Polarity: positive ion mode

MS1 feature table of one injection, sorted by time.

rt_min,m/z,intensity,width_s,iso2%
2.51,272.933,8.1e3,4,-
2.51,458.225,6.3e3,2,-
2.52,198.940,1.6e4,1,-
2.52,318.878,1.0e4,1,-
2.52,285.103,8.9e3,2,-
2.52,88.023,8.8e3,1,-
2.52,280.096,7.7e3,1,-
2.52,120.082,6.8e3,2,-
2.52,100.113,6.3e3,2,-
2.52,216.951,4.0e3,85,-
2.52,361.867,2.9e3,2,-
2.52,167.012,2.0e4,128,-
2.52,269.126,1.9e4,2,-
2.52,239.966,9.2e3,31,-
2.52,188.069,6.1e3,2,-
2.52,247.144,3.7e3,2,-
2.52,145.001,3.3e3,31,-
2.53,540.780,8.2e3,2,-
2.53,585.371,7.5e3,2,-
2.53,540.528,6.2e3,2,-
2.53,432.824,4.8e3,2,-
2.53,432.625,3.8e3,2,-
2.53,433.028,2.9e3,2,-
2.53,720.701,2.8e3,2,-
2.53,392.928,5.9e3,2,-
2.53,563.610,4.0e3,2,-
2.53,599.977,3.8e3,2,-
2.54,765.370,1.3e4,2,-
2.54,523.233,1.0e4,2,-
2.54,450.235,8.9e3,2,-
2.54,450.484,7.2e3,2,-
2.54,392.673,6.7e3,2,-
2.54,176.554,3.3e3,265,-
2.54,784.346,3.1e3,3,-
2.54,295.126,2.8e3,2,-
2.54,535.880,2.8e3,2,-
2.54,508.972,3.6e3,2,-
2.55,820.901,4.5e3,2,-
2.55,165.047,3.3e3,3,-
2.55,430.169,3.0e3,2,-
2.56,327.200,1.9e4,2,-
2.56,344.228,1.5e4,2,-
2.56,130.158,5.3e3,3,-
2.56,560.258,3.2e3,3,-
2.56,365.156,3.0e3,2,-
2.56,282.907,3.4e3,8,-
2.57,396.174,4.6e3,2,-
2.57,257.979,9.8e3,23,-
2.57,147.090,4.9e3,3,-
2.58,257.975,9.7e3,3,-
2.58,169.046,6.5e3,93,-
2.58,526.293,5.2e3,2,-
2.58,546.525,4.0e3,2,-
2.58,546.776,3.5e3,3,-
2.58,450.761,3.5e3,2,-
2.58,256.954,2.9e3,15,-
2.59,358.197,5.3e3,2,-
2.59,526.043,4.8e3,2,-
2.59,258.133,3.0e3,6,-
2.59,231.907,5.0e3,9,-
2.59,527.040,3.4e3,2,-
2.59,527.289,3.2e3,3,-
2.60,423.226,5.6e3,3,-
2.61,660.774,2.0e4,2,-
2.61,529.027,1.2e4,2,-
2.61,578.430,9.3e3,3,-
2.61,423.424,8.6e3,2,-
2.61,924.479,8.5e3,2,-
2.61,578.179,8.4e3,3,-
2.61,924.878,8.4e3,2,-
2.61,578.554,7.1e3,3,-
2.61,452.729,5.5e3,3,-
2.61,678.924,4.8e3,2,-
2.61,423.625,4.6e3,2,-
2.61,661.345,4.6e3,2,-
2.61,709.935,4.1e3,3,-
2.61,792.076,4.0e3,3,-
2.61,529.529,3.8e3,2,-
2.61,777.057,3.7e3,2,-
2.61,704.699,3.6e3,2,-
2.61,578.053,3.5e3,2,-
2.61,932.470,2.9e3,3,-
2.61,578.801,2.8e3,2,-
2.61,660.917,1.8e4,2,-
2.61,660.632,1.6e4,3,-
2.61,770.565,1.6e4,3,-
2.61,771.067,1.3e4,3,-
2.61,661.059,1.3e4,2,-
2.61,578.302,1.1e4,2,-
2.61,528.777,1.1e4,3,-
2.61,924.677,8.6e3,3,-
2.61,661.205,7.8e3,2,-
2.61,660.487,6.7e3,2,-
2.61,770.400,6.2e3,2,-
2.61,925.078,5.6e3,3,-
2.61,828.089,4.1e3,2,-
2.61,679.211,4.0e3,3,-
2.61,710.079,3.8e3,3,-
2.61,679.354,3.2e3,2,-
2.61,710.222,3.0e3,3,-
2.61,925.279,3.0e3,3,-
2.61,828.422,3.0e3,3,-
2.61,670.921,2.9e3,2,-
2.62,448.188,9.8e3,3,-
2.62,671.779,4.8e3,2,-
2.62,679.065,3.9e3,3,-
2.62,828.255,3.4e3,3,-
2.62,709.793,3.0e3,2,-
2.62,776.892,3.0e3,3,-
2.62,777.220,2.8e3,2,-
2.62,745.417,6.0e3,2,-
2.63,392.190,3.3e3,2,-
2.63,177.138,3.3e3,5,-
2.63,448.722,3.2e3,2,-
2.63,373.215,2.8e3,2,-
2.63,383.895,6.2e3,2,-
2.63,575.339,4.2e3,2,-
2.63,573.818,3.2e3,3,-
2.63,451.570,2.9e3,3,-
2.64,239.969,8.7e3,2,-
2.64,569.401,6.5e3,2,-
2.64,220.023,3.8e3,44,-
2.64,320.125,8.1e3,2,-
2.64,357.249,7.3e3,2,-
2.64,470.333,6.0e3,2,-
2.64,733.845,3.1e3,2,-
2.65,508.755,1.2e4,2,-
2.65,508.503,1.1e4,2,-
2.65,677.668,5.7e3,2,-
2.65,366.901,5.1e3,2,-
2.66,371.226,9.0e3,2,-
2.66,458.256,3.6e3,3,-
2.67,594.109,3.3e3,2,-
2.67,593.905,4.0e3,3,-
2.67,274.965,3.6e3,10,-
2.68,118.122,6.2e3,50,-
2.68,599.387,5.3e3,2,-
2.68,218.974,2.8e3,15,-
2.68,699.106,2.9e3,2,-
2.69,336.192,4.9e3,1,-
2.69,577.348,3.1e3,2,-
2.69,414.740,3.1e3,3,-
2.69,272.186,1.0e4,2,-
2.69,469.009,7.2e3,3,-
2.69,468.758,7.1e3,2,-
2.69,814.918,6.1e3,2,-
2.69,627.290,5.6e3,3,-
2.69,387.158,5.1e3,2,-
2.69,417.701,4.6e3,3,-
2.69,504.755,4.1e3,2,-
2.69,624.674,3.7e3,2,-
2.69,504.509,3.4e3,2,-
2.69,672.349,3.3e3,2,-
2.69,616.299,2.8e3,3,-
2.70,147.091,1.3e4,4,-
2.70,215.125,1.2e4,5,-
2.70,605.310,8.1e3,2,-
2.70,450.249,7.5e3,3,-
2.70,450.501,7.1e3,2,-
2.70,417.450,6.6e3,2,-
2.70,617.363,5.7e3,2,-
2.70,556.263,5.5e3,2,-
2.70,433.250,3.9e3,2,-
2.70,599.997,3.4e3,2,-
2.70,616.305,2.9e3,3,-
2.70,830.595,4.8e3,3,-
2.71,758.573,1.2e4,2,-
2.71,948.963,1.1e4,2,-
2.71,759.572,9.8e3,3,-
2.71,787.371,9.3e3,2,-
2.71,766.561,6.4e3,2,-
2.71,766.761,5.5e3,3,-
2.71,787.118,5.5e3,2,-
2.71,330.204,5.1e3,2,-
2.71,787.872,4.2e3,2,-
2.71,766.963,3.8e3,3,-
2.71,957.697,3.7e3,2,-
2.71,830.196,3.7e3,2,-
2.71,630.098,3.4e3,2,-
2.71,506.624,3.2e3,3,-
2.71,766.164,2.8e3,2,-
2.71,759.372,1.8e4,3,-
2.71,948.212,1.7e4,2,-
2.71,947.962,6.8e3,2,-
2.71,766.363,5.6e3,2,-
2.71,830.395,5.1e3,3,-
2.71,957.946,5.0e3,2,-
2.71,793.380,4.8e3,2,-
2.71,393.757,4.2e3,2,-
2.71,793.177,3.8e3,3,-
2.71,793.581,3.6e3,3,-
2.71,830.797,3.3e3,3,-
2.71,630.299,3.0e3,2,-
2.72,346.196,4.8e3,2,-
2.72,793.188,3.4e3,2,-
2.72,749.371,3.0e3,2,-
2.73,511.757,1.1e4,2,-
2.73,681.673,5.9e3,2,-
2.73,640.326,3.9e3,3,-
2.73,511.507,8.0e3,2,-
